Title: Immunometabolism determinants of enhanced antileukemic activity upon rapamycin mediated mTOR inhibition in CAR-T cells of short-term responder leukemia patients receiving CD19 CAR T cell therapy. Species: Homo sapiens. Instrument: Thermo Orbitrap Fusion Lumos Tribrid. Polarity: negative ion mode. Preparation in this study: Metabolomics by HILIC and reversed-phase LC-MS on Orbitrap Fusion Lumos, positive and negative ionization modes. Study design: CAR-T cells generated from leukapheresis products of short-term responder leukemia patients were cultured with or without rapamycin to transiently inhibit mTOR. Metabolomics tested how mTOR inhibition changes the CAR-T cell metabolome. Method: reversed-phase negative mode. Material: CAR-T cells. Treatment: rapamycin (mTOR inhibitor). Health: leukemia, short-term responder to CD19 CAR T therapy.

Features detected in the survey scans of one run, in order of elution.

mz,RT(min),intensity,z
532.8663,0.98,2.6e5,-
886.7726,0.98,2.5e5,-
637.8383,0.98,2.5e5,-
734.8283,0.98,2.5e5,-
818.7868,0.98,2.4e5,-
954.7608,0.98,2.3e5,-
238.9317,0.98,2.3e5,-
659.8254,0.98,2.2e5,-
600.8540,0.98,2.0e5,-
668.8414,0.98,1.9e5,-
802.8156,0.98,1.7e5,-
736.8295,0.98,1.7e5,-
494.8215,0.98,1.6e5,-
523.8498,0.98,1.6e5,-
591.8377,0.98,1.4e5,-
426.8338,0.98,1.3e5,-
200.9653,0.99,5.6e5,-
779.8226,0.99,4.8e5,-
614.8237,0.99,4.1e5,-
682.8115,0.99,3.6e5,-
578.8695,0.99,3.4e5,-
847.8093,0.99,3.4e5,-
530.8659,0.99,3.2e5,-
442.8945,0.99,3.1e5,-
786.3431,0.99,2.6e5,2
771.8293,0.99,2.4e5,-
820.3371,0.99,2.3e5,-
737.8358,0.99,2.3e5,-
828.3235,0.99,2.2e5,-
854.3302,0.99,2.0e5,2
839.8162,0.99,2.0e5,-
930.3045,0.99,2.0e5,-
727.8108,0.99,1.9e5,-
455.8627,0.99,1.6e5,-
562.8090,0.99,1.5e5,-
580.8655,0.99,1.5e5,-
949.7856,0.99,1.5e5,-
922.8173,0.99,1.4e5,-
1200.7843,1.00,3.4e5,-
1166.7879,1.00,3.0e5,-
